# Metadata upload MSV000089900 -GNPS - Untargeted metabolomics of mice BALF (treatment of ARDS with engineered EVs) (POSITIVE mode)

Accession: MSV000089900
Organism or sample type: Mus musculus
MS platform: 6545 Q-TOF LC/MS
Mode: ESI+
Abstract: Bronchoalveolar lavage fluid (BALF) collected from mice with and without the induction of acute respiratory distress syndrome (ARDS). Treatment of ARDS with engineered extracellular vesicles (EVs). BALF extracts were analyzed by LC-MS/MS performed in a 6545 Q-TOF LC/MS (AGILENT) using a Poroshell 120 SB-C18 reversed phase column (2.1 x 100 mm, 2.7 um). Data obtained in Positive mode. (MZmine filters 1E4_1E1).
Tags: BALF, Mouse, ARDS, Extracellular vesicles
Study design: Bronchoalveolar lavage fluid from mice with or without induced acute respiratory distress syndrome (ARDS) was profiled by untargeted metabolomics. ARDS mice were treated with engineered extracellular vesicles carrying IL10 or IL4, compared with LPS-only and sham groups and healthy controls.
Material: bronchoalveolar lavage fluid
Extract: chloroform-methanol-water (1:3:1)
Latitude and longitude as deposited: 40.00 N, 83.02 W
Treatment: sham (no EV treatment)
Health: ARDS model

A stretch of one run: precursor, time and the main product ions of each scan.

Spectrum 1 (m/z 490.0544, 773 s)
{490.0531, 100}
{309.1924, 6}
{243.1534, 5}
{265.1669, 5}
{221.1389, 5}
{133.0865, 5}
{177.1123, 4}
{367.9001, 3}
{155.0988, 2}
{73.0296, 2}

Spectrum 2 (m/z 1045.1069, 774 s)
{1045.1058, 100}
{1044.6039, 99}
{1045.3152, 2}
{1044.8112, 2}
{1045.4257, 2}
{1044.1986, 1}
{1044.9860, 1}
{1043.9540, 1}
{1045.4911, 1}
{1044.9266, 1}

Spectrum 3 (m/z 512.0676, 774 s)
{512.0667, 100}
{265.1623, 3}
{89.0594, 2}
{397.2453, 2}
{243.1501, 2}
{309.1930, 2}
{441.2755, 2}
{221.1429, 2}
{146.0947, 2}
{133.0868, 2}

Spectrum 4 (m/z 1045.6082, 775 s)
{1045.1064, 100}
{1045.6080, 65}
{1046.1075, 25}
{1045.3804, 1}
{1045.8845, 1}
{1044.5872, 1}

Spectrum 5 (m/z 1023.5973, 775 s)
{1023.5955, 100}
{1003.3856, 1}

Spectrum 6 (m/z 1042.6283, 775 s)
{1042.6270, 100}
{1035.8374, 2}
{1040.7911, 2}
{1034.8303, 2}
{1041.1042, 2}
{1040.1832, 1}
{262.0171, 1}
{672.3970, 1}
{89.0596, 1}
{67.0153, 1}

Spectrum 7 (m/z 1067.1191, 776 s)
{1067.1191, 100}
{1066.6187, 81}
{1066.7689, 4}
{1066.8732, 1}
{1066.5015, 1}
{1067.0168, 1}

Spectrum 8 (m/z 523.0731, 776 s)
{523.0724, 100}
{265.1667, 3}
{309.1968, 3}
{89.0594, 2}
{323.8740, 2}
{199.1293, 2}
{441.2717, 2}
{190.1209, 2}
{177.1118, 2}
{243.1498, 2}

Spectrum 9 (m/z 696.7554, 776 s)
{696.7561, 100}
{221.1402, 5}
{177.1134, 3}
{89.0609, 3}
{309.1766, 1}
{650.4442, 1}
{681.0220, 1}
{693.9140, 1}
{323.8523, 1}
{243.1569, 1}

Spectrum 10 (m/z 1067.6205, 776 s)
{1067.6207, 100}
{883.3251, 1}

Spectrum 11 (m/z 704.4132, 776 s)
{704.4140, 100}
{701.3979, 2}
{133.0876, 2}
{699.9897, 2}
{701.8629, 2}
{683.7267, 2}
{89.0580, 2}
{175.0998, 1}
{320.1890, 1}
{639.7196, 1}

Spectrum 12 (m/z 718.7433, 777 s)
{718.7457, 100}
{715.0276, 1}
{712.4031, 1}
{698.4189, 1}
{701.3908, 1}
{325.2038, 1}
{712.4360, 1}
{584.6982, 1}
{700.8309, 1}
{713.5033, 1}

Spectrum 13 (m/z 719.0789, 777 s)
{719.0794, 100}
{243.1237, 2}
{700.0874, 2}
{697.4766, 2}
{715.0916, 2}
{683.3990, 1}
{177.1148, 1}
{703.0530, 1}
{704.7661, 1}
{260.1462, 1}

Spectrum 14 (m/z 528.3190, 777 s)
{528.3171, 100}
{221.1397, 5}
{243.1558, 4}
{89.0600, 4}
{523.0883, 4}
{265.1689, 3}
{523.3273, 3}
{523.8254, 2}
{370.2250, 2}
{301.8396, 2}

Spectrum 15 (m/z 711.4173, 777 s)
{711.4193, 100}
{708.1871, 2}
{683.9921, 2}
{644.7123, 2}
{701.2648, 2}
{700.5397, 2}
{708.1163, 2}
{709.6198, 2}
{694.8094, 2}
{199.1218, 2}

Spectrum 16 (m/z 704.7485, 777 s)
{704.7479, 100}
{701.1118, 2}
{700.2277, 2}
{701.7100, 2}
{287.1664, 2}
{702.4600, 2}
{703.1824, 2}
{680.1886, 2}
{697.2804, 2}
{298.1685, 2}

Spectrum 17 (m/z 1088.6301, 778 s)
{1088.6300, 100}
{1086.4722, 2}
{1017.2025, 1}
{1018.4453, 1}
{1017.0901, 1}
{1076.0383, 1}

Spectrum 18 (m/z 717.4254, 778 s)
{717.4247, 100}
{709.8652, 2}
{627.7424, 2}
{714.8987, 2}
{709.6900, 2}
{300.1537, 2}
{89.0606, 1}
{144.0789, 1}
{711.4211, 1}
{711.7646, 1}

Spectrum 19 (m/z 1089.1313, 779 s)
{1089.1296, 100}
{1088.6298, 72}
{1089.3956, 1}
{1089.4611, 1}
{1089.0011, 1}

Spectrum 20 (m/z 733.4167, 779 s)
{733.4195, 100}
{731.2305, 3}
{730.5992, 2}
{703.0048, 2}
{728.8608, 2}
{729.1017, 2}
{653.6180, 2}
{686.8062, 1}
{693.4879, 1}
{468.6562, 1}

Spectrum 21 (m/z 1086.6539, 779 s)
{1086.6537, 100}
{1084.1842, 2}
{994.1039, 1}
{1084.2224, 1}
{177.1161, 1}
{1056.6398, 1}
{1078.4204, 1}

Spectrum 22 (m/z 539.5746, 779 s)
{539.5738, 100}
{133.0840, 4}
{155.0997, 4}
{177.1106, 2}
{221.1542, 2}
{89.0607, 2}
{340.2024, 2}
{478.2880, 2}
{361.2216, 2}
{346.2124, 2}

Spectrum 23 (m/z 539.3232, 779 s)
{539.3244, 100}
{221.1399, 4}
{155.1015, 4}
{316.8542, 3}
{534.3281, 3}
{265.1621, 2}
{301.8472, 2}
{528.2971, 2}
{354.8797, 2}
{232.1339, 2}

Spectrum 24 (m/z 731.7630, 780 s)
{731.7640, 100}
{729.9636, 4}
{729.7046, 2}
{730.0466, 2}
{726.0826, 2}
{728.0126, 2}
{725.4551, 2}
{728.9835, 2}
{690.9337, 2}
{712.0926, 1}

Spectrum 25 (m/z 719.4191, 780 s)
{719.4162, 100}
{117.0910, 2}
{717.5468, 2}
{89.0600, 2}
{666.2541, 2}
{272.8282, 2}
{715.0327, 2}
{232.1248, 1}
{654.0515, 1}
{700.0914, 1}

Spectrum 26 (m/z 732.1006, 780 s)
{732.0979, 100}
{729.5692, 2}
{87.0424, 2}
{716.4881, 2}
{711.4216, 2}
{712.4055, 1}
{711.7374, 1}
{730.1470, 1}
{166.0917, 1}
{726.7402, 1}

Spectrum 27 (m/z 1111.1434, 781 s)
{1111.1444, 100}
{1109.3615, 1}
{843.6790, 1}
{1108.4348, 1}

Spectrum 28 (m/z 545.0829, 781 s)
{545.0828, 100}
{221.1424, 4}
{133.0861, 3}
{309.1948, 3}
{265.1664, 3}
{353.1930, 2}
{177.1113, 2}
{190.1195, 2}
{279.8268, 2}
{331.1925, 2}

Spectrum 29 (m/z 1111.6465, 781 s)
{1111.6445, 100}
{558.4745, 1}

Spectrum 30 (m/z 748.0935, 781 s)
{748.0938, 100}
{744.6928, 2}
{731.5274, 2}
{746.2611, 2}
{643.2385, 2}
{743.1959, 2}
{695.5055, 1}
{700.7013, 1}
{382.8835, 1}
{157.0887, 1}
